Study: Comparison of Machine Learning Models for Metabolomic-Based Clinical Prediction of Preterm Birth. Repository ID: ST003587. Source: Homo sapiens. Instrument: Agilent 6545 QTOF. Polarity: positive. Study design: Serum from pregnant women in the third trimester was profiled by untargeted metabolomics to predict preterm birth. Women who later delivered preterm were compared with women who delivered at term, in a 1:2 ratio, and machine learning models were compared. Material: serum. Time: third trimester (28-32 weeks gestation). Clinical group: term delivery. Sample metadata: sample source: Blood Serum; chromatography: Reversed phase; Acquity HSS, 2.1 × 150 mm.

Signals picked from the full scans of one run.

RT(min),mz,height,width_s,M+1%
7.92,583.253,6.3e2,3,-
7.92,504.321,6.4e2,7,-
7.92,107.950,5.8e2,83,-
7.93,448.294,1.0e3,10,-
7.93,510.835,5.8e2,11,60
7.93,423.197,5.5e2,5,-
7.94,633.254,8.2e2,4,43
7.95,239.162,2.8e3,4,13
7.95,513.313,1.8e3,10,19
7.95,339.177,6.7e2,5,-
7.95,198.974,5.6e2,3,-
7.95,315.213,3.2e3,5,15
7.95,178.014,3.1e3,4,22
7.95,258.534,2.2e3,3,33
7.95,219.047,2.0e3,4,14
7.95,238.021,1.6e3,3,32
7.95,302.999,1.2e3,3,-
7.95,171.027,8.2e2,4,-
7.95,236.073,6.4e2,4,-
7.95,180.012,6.0e2,4,-
7.95,459.068,5.7e2,4,-
7.95,266.519,5.7e2,2,-
7.96,179.014,1.4e3,4,25
7.96,150.015,9.3e2,3,-
7.96,162.038,6.5e2,4,-
7.96,347.040,6.4e2,2,-
7.96,158.519,1.6e3,4,30
7.96,321.166,1.1e3,5,-
7.97,469.287,1.9e3,12,53
7.97,447.776,7.9e2,10,-
7.97,303.156,1.0e3,4,-
7.97,466.809,5.3e2,12,49
7.98,385.221,2.3e3,4,21
7.98,225.196,8.8e2,4,-
7.98,423.177,6.4e2,3,-
7.99,425.260,1.6e3,9,-
7.99,212.088,1.1e3,4,-
7.99,402.247,6.0e2,3,-
8.00,367.211,1.5e3,5,22
8.00,379.208,8.8e2,4,-
8.00,301.252,7.7e2,3,-
8.00,172.169,3.4e3,4,12
8.00,277.141,3.0e3,8,17
8.00,287.638,5.9e2,3,-
8.02,273.146,9.9e2,6,-
8.02,251.162,6.7e2,6,-
8.02,281.135,6.9e2,4,-
8.03,425.762,6.7e2,9,-
8.03,385.138,1.0e3,5,-
8.05,249.146,4.3e3,10,-
8.05,247.130,1.7e3,4,-
8.05,84.959,2.0e3,118,-
8.05,403.749,5.5e2,10,-
8.06,225.148,7.7e2,4,-
8.07,209.154,9.0e2,5,-
8.07,223.130,6.5e2,8,-
8.07,275.184,5.9e2,3,-
8.09,505.297,7.8e2,8,-
8.09,261.110,5.6e2,5,-
8.10,461.271,1.2e3,9,-
8.10,549.323,5.4e2,10,-
8.11,307.187,3.3e3,4,17
8.11,373.273,2.0e3,3,26
8.11,355.262,1.5e3,3,24
8.11,178.123,1.5e3,4,-
8.11,431.275,1.1e3,4,31
8.11,244.637,7.4e2,4,-
8.11,353.193,5.9e2,5,-
8.11,445.276,5.5e2,9,-
8.11,402.248,6.9e2,4,-
8.12,385.220,1.5e3,4,27
8.12,212.088,1.3e3,4,-
8.12,367.210,1.3e3,4,-
8.12,224.125,6.3e2,5,-
8.12,221.094,7.1e2,4,-
8.13,417.245,1.3e3,7,-
8.13,265.104,9.1e2,5,-
8.14,128.951,1.2e3,118,-
8.14,271.130,7.4e2,4,-
8.14,225.128,6.2e2,6,-
8.16,305.172,9.3e2,7,-
8.17,325.161,1.0e3,15,-
8.17,70.012,2.2e3,104,-
8.17,266.175,6.9e2,6,-
8.18,265.141,1.3e3,4,-
8.18,337.162,6.6e2,6,-
8.19,299.182,3.0e3,4,14
8.19,305.208,1.3e3,4,-
8.19,397.183,5.9e2,3,-
8.19,257.071,1.5e3,4,-
8.19,373.219,1.3e3,4,-
8.19,307.151,9.3e2,12,-
8.19,401.250,7.5e2,9,-
8.20,414.299,2.3e3,3,23
8.20,450.320,2.1e3,3,30
8.20,432.309,1.9e3,3,26
8.20,607.395,7.2e2,9,-
8.20,608.874,6.7e2,10,-
8.20,494.283,6.5e2,3,-
8.21,102.970,8.4e2,117,-
